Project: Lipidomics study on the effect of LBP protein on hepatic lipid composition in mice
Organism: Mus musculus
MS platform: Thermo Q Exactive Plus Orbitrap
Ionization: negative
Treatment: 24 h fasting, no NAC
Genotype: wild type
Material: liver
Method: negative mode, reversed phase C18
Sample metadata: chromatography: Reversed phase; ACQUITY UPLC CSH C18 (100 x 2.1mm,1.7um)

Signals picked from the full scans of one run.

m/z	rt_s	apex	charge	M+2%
884.566	267	2.0e5	1	-
536.169	267	2.0e5	-	-
843.489	267	1.6e5	1	48
393.278	267	1.6e5	-	-
1063.656	267	1.5e5	1	-
431.298	267	1.5e5	-	-
945.488	267	1.4e5	-	-
840.491	267	1.3e5	-	-
739.456	267	1.2e5	-	-
283.264	267	1.2e5	-	-
426.301	267	1.1e5	-	-
792.483	267	1.1e5	-	-
842.489	267	1.1e5	-	-
456.321	267	1.0e5	-	-
410.273	267	9.8e4	-	-
297.153	267	9.6e4	-	-
352.286	267	9.6e4	-	-
627.406	267	9.0e4	-	-
457.226	268	1.1e6	1	4
456.219	268	2.7e5	-	-
382.333	268	1.7e5	-	-
587.374	268	1.6e5	1	-
873.514	268	1.5e5	-	-
814.523	268	1.3e5	1	-
574.415	268	1.0e5	-	-
459.129	269	3.7e5	1	54
457.128	269	3.6e5	-	-
456.129	269	3.0e5	-	-
453.130	269	2.4e5	-	-
458.130	269	2.3e5	-	-
825.472	269	2.0e5	-	-
789.467	269	1.7e5	1	-
455.128	269	1.5e5	-	-
642.415	269	9.6e4	-	-
350.270	269	9.5e4	-	-
535.181	269	9.0e4	-	-
454.322	269	8.8e4	-	-
850.556	269	8.7e4	-	-
706.185	269	8.6e4	-	-
841.490	271	1.4e5	-	-
483.222	272	2.3e5	1	-
749.612	273	6.0e5	1	15
545.350	273	1.9e5	1	-
754.467	273	1.1e5	1	-
455.318	275	3.3e5	-	-
734.504	275	2.1e5	-	-
603.408	275	1.9e5	1	-
748.615	275	1.5e5	-	-
858.550	275	1.5e5	-	-
817.599	275	1.4e5	1	-
931.593	275	1.3e5	-	-
416.143	275	1.1e5	-	-
374.270	276	4.3e5	-	-
808.574	276	2.8e5	1	-
440.224	276	2.4e5	1	-
457.206	276	1.3e5	1	-
660.404	276	1.2e5	1	-
735.507	279	1.1e5	-	-
688.438	280	4.0e5	1	13
508.358	280	1.8e5	-	-
375.273	280	1.3e5	-	-
307.264	283	4.6e5	1	-
672.443	283	3.7e5	1	16
509.330	283	2.6e5	1	-
576.431	283	1.3e5	1	-
293.176	284	1.4e6	1	-
452.187	284	4.7e5	1	-
370.278	284	4.7e5	1	-
341.269	284	2.9e5	1	-
494.197	284	2.3e5	1	-
714.454	284	2.2e5	1	22
436.192	284	2.1e5	1	-
236.105	284	2.0e5	-	-
698.458	284	1.9e5	1	-
620.412	284	1.8e5	1	15
582.415	284	1.6e5	1	-
405.195	284	1.4e5	1	-
481.335	284	1.2e5	1	-
483.315	284	1.1e5	-	-
384.161	284	1.0e5	-	-
411.179	284	9.2e4	-	-
736.458	286	1.8e5	-	-
863.487	286	1.4e5	1	-
644.411	286	1.1e5	-	-
382.333	287	2.2e5	1	-
804.507	289	1.2e6	1	19
872.494	289	2.8e5	1	21
940.482	289	1.6e5	1	-
866.477	289	1.1e5	1	-
796.513	290	1.6e5	1	-
821.494	290	1.0e5	1	-
736.442	291	2.1e5	1	-
400.157	291	2.0e5	-	-
424.156	291	1.8e5	-	-
934.465	291	9.0e4	1	-
492.346	293	1.1e6	1	11
423.327	293	4.2e5	1	-
493.334	293	3.5e5	1	-
789.472	293	3.0e5	1	12
400.286	293	2.8e5	1	-
435.348	293	1.8e5	1	-
518.361	293	1.4e5	-	-
830.522	294	2.2e5	1	-
739.457	295	1.6e5	1	-
430.333	300	6.0e5	1	5
967.572	300	2.1e5	1	48
701.427	300	2.0e5	1	-
839.487	301	1.3e6	1	16
655.422	301	6.6e5	1	-
1091.578	301	2.7e5	1	29
994.591	301	1.2e5	1	-
494.362	302	7.2e5	1	6
543.384	304	9.9e5	1	6
657.378	304	4.5e5	1	8
414.172	304	3.8e5	1	-
650.422	304	2.1e5	1	-
638.422	304	1.6e5	1	-
367.179	304	1.1e5	-	-
701.374	304	1.1e5	1	-
624.406	304	1.0e5	1	-
671.297	304	9.6e4	1	-
648.406	304	9.0e4	1	-
606.381	305	9.7e5	1	14
398.176	305	8.5e4	-	-
277.123	308	3.8e5	1	-
465.341	308	1.9e5	1	-
818.556	308	1.3e5	-	-
456.349	308	1.3e5	1	-
615.406	309	1.4e6	1	8
729.383	309	1.1e6	1	16
605.377	309	7.9e5	-	-
601.390	309	7.5e5	1	7
459.327	309	4.9e5	1	6
591.361	309	4.5e5	1	37
569.400	309	3.9e5	1	-
632.395	309	3.7e5	1	16
683.393	309	2.8e5	1	-
555.384	309	2.6e5	1	18
788.551	309	1.1e5	1	-
760.521	309	9.1e4	1	-
715.367	311	5.8e5	1	17
669.378	311	1.2e5	1	-
618.379	314	2.7e5	1	20
395.189	315	1.3e6	1	4
741.383	315	6.4e5	1	19
617.377	315	4.0e5	-	-
581.400	315	2.2e5	1	-
644.395	315	2.2e5	1	-
440.187	315	2.1e5	1	-
695.393	315	1.3e5	1	-
765.471	315	8.7e4	1	-
627.406	316	6.8e5	1	-
295.264	316	1.1e5	-	-
676.438	316	8.8e4	1	-
490.357	318	2.2e5	-	-
433.205	318	2.0e5	1	-
815.488	321	1.3e6	1	15
396.348	321	2.2e5	1	-
820.515	321	1.2e5	1	-
1124.376	325	8.5e4	1	90
741.471	326	2.9e5	1	10
803.533	326	2.7e5	-	-
665.428	326	1.8e5	-	-
755.398	326	1.7e5	1	-
641.421	326	1.7e5	1	-
631.392	326	9.3e4	-	-
867.558	328	2.9e5	-	-
827.488	328	2.6e5	1	16
779.405	328	8.9e4	1	-
882.551	329	7.5e5	1	-
864.541	329	1.0e5	-	-
767.398	330	1.4e5	1	19
859.474	330	8.6e4	-	-
643.392	330	8.5e4	-	-
588.171	332	5.2e5	1	17
459.221	332	3.9e5	1	-
479.224	332	3.3e5	1	44
588.431	332	1.9e5	1	-
653.421	332	1.2e5	1	-
489.253	333	1.5e6	1	12
750.535	333	1.1e6	1	14
624.425	333	7.0e5	1	8
459.327	333	3.0e5	1	-
1001.478	333	2.8e5	1	27
680.438	333	1.5e5	-	-
427.321	333	1.5e5	-	-
578.142	333	1.4e5	-	-
359.153	333	1.2e5	-	-
995.461	333	1.1e5	1	-
834.551	335	1.1e6	1	13
933.491	335	9.0e5	1	17
216.376	335	3.0e5	2	-
650.441	335	2.0e5	-	-
216.627	335	1.6e5	-	-
1069.466	335	1.4e5	1	25
805.548	335	1.4e5	1	-
216.382	335	1.2e5	-	-
818.556	336	9.3e5	1	-
987.622	336	1.6e5	1	-
736.321	336	1.5e5	1	-
717.383	336	1.2e5	1	-
1063.450	336	1.0e5	1	-
427.216	336	8.8e4	-	-
505.332	337	3.7e5	1	-
530.153	337	1.3e5	-	-
590.447	339	9.8e5	1	8
896.304	339	2.5e5	1	29
782.327	339	1.7e5	1	-
327.290	339	8.6e4	-	-
781.421	339	8.5e4	1	-
816.540	340	3.0e5	1	-
379.158	344	1.1e6	1	-
403.158	344	2.7e5	-	-
776.488	344	2.1e5	1	-
844.569	344	1.6e5	1	-
668.440	344	1.5e5	1	-
780.513	344	1.4e5	-	-
840.540	344	1.2e5	-	-
593.406	344	1.1e5	1	-
536.389	344	1.0e5	1	-
760.501	344	1.0e5	-	-
619.422	344	8.8e4	-	-
685.485	344	8.8e4	-	-
858.551	346	6.7e5	1	-
651.448	346	3.7e5	-	-
743.511	346	2.9e5	1	-
427.158	346	1.7e5	-	-
733.483	346	1.6e5	1	40
926.527	346	1.1e5	1	-
662.423	347	1.1e5	-	-
682.418	347	9.6e4	-	-
818.556	348	9.8e5	1	14
641.420	348	2.3e5	1	35
536.369	348	1.8e5	-	-
655.399	348	1.7e5	1	-
593.377	348	1.5e5	-	-
803.487	348	1.3e5	-	-
695.510	348	1.3e5	1	-
776.551	348	1.1e5	-	-
683.470	348	1.0e5	-	-
909.491	350	8.3e5	1	16
210.376	350	6.0e5	2	-
399.184	350	5.6e5	1	-
665.428	350	5.2e5	-	-
210.627	350	3.1e5	-	-
746.498	350	3.0e5	1	-
412.192	350	2.8e5	1	-
210.382	350	2.5e5	-	-
977.480	350	2.4e5	1	-
603.406	350	2.3e5	1	-
418.158	350	1.8e5	-	-
648.448	350	1.6e5	-	-
1045.465	350	1.4e5	1	-
673.393	350	1.4e5	-	-
862.486	350	1.4e5	1	-
210.633	350	1.4e5	-	-
501.282	350	1.2e5	-	-
886.543	350	1.0e5	-	-
236.096	350	9.6e4	-	-
311.202	350	9.4e4	-	-
562.388	350	9.1e4	-	-
650.459	351	1.4e6	1	15
428.187	351	1.3e6	1	6
402.163	351	1.3e6	1	33
479.356	351	1.3e6	1	-
778.503	351	1.1e6	-	-
381.195	351	7.7e5	1	-
208.064	351	7.4e5	-	-
243.062	351	6.5e5	1	-
524.278	351	6.3e5	1	-
917.541	351	6.2e5	1	23
474.362	351	5.9e5	1	-
461.144	351	5.5e5	1	43
804.520	351	5.4e5	1	14
639.539	351	4.0e5	-	-
459.144	351	3.9e5	-	-
316.948	351	3.9e5	-	-
458.145	351	3.8e5	-	-
460.145	351	3.4e5	-	-
206.972	351	3.4e5	-	-
229.937	351	3.0e5	-	-
786.508	351	2.9e5	1	23
248.961	351	2.6e5	-	-
310.931	351	2.6e5	-	-
401.271	351	2.6e5	-	-
452.923	351	2.5e5	-	-
375.272	351	2.5e5	-	-
242.943	351	2.5e5	-	-
538.185	351	2.4e5	-	-
235.926	351	2.4e5	-	-
384.935	351	2.4e5	-	-
693.495	351	2.3e5	1	-
325.184	351	2.2e5	-	-
762.535	351	2.2e5	1	-
465.304	351	2.2e5	-	-
514.284	351	2.2e5	-	-
514.894	351	2.1e5	-	-
491.359	351	1.9e5	-	-
829.503	351	1.9e5	1	-
311.169	351	1.9e5	-	-
468.203	351	1.8e5	-	-
616.462	351	1.8e5	-	-
634.435	351	1.8e5	-	-
815.488	351	1.8e5	-	-
339.200	351	1.8e5	-	-
377.273	351	1.7e5	-	-
309.174	351	1.7e5	-	-
233.930	351	1.6e5	-	-
709.489	351	1.6e5	1	-
256.955	351	1.4e5	-	-
665.463	351	1.4e5	-	-
664.460	351	1.3e5	-	-
495.221	351	1.2e5	-	-
440.889	351	1.1e5	-	-
329.270	351	1.1e5	-	-
609.401	351	1.0e5	-	-
226.966	351	1.0e5	-	-
473.283	351	1.0e5	-	-
338.197	351	9.9e4	-	-
328.904	351	9.3e4	-	-
353.200	351	8.5e4	-	-
362.875	353	6.4e5	1	-
842.552	353	5.7e5	1	-
299.919	353	5.4e5	-	-
232.931	353	5.3e5	1	-
390.870	353	4.7e5	1	-
901.546	353	4.5e5	1	30
378.918	353	3.5e5	-	-
455.146	353	2.9e5	1	71
446.906	353	2.2e5	-	-
925.519	353	2.2e5	-	-
884.562	353	2.1e5	1	-
730.503	353	2.0e5	1	-
822.525	353	1.9e5	1	-
396.891	353	1.6e5	-	-
582.881	353	1.4e5	-	-
691.478	353	1.2e5	-	-
289.068	353	1.2e5	-	-
508.877	353	1.1e5	-	-
629.421	353	1.0e5	-	-
802.503	353	9.6e4	-	-
229.144	353	8.5e4	-	-
779.485	354	1.4e6	1	-
301.219	354	2.3e5	-	-
249.978	354	2.1e5	-	-
520.910	354	1.3e5	-	-
451.177	354	1.2e5	-	-
304.914	354	1.1e5	-	-
908.568	354	9.5e4	-	-
635.416	354	9.2e4	-	-
692.470	355	1.1e6	1	18
741.471	355	5.0e5	1	-
935.507	355	1.8e5	-	-
493.372	355	1.5e5	-	-
279.039	355	1.3e5	-	-
216.880	355	1.0e5	-	-
309.280	357	5.9e5	1	-
572.436	357	5.4e5	1	-
496.213	357	4.8e5	1	-
772.513	357	2.9e5	1	-
407.211	357	2.7e5	-	-
762.506	357	2.6e5	1	-
425.200	357	1.8e5	-	-
487.161	357	1.6e5	-	-
978.596	358	9.3e5	1	27
454.203	358	6.0e5	1	-
718.485	358	4.7e5	1	16
676.475	358	4.7e5	1	-
702.491	358	3.4e5	1	-
438.208	358	1.4e5	-	-
430.176	358	1.3e5	-	-
564.201	358	1.0e5	-	-
486.161	358	8.7e4	-	-
204.376	359	9.5e5	2	-
953.479	359	6.1e5	1	21
204.627	359	4.9e5	-	-
1636.010	359	4.2e5	1	77
770.499	359	3.6e5	1	-
204.382	359	3.6e5	2	-
1021.465	359	2.7e5	1	-
917.426	359	2.7e5	1	-
816.541	359	2.5e5	-	-
204.633	359	2.0e5	-	-
1015.450	359	1.5e5	-	-
1089.453	359	1.4e5	1	-
1083.437	359	1.4e5	-	-
484.161	359	1.1e5	-	-
916.421	359	1.1e5	-	-
485.160	359	1.0e5	-	-
590.446	361	4.6e5	-	-
754.504	361	2.2e5	-	-
947.460	361	1.7e5	-	-
902.479	361	1.3e5	-	-
579.390	361	1.0e5	-	-
1658.995	361	8.5e4	-	-
814.525	362	1.4e5	-	-
875.462	362	1.2e5	1	49
858.552	365	4.4e5	1	-
459.327	365	1.7e5	1	-
619.310	365	1.4e5	1	-
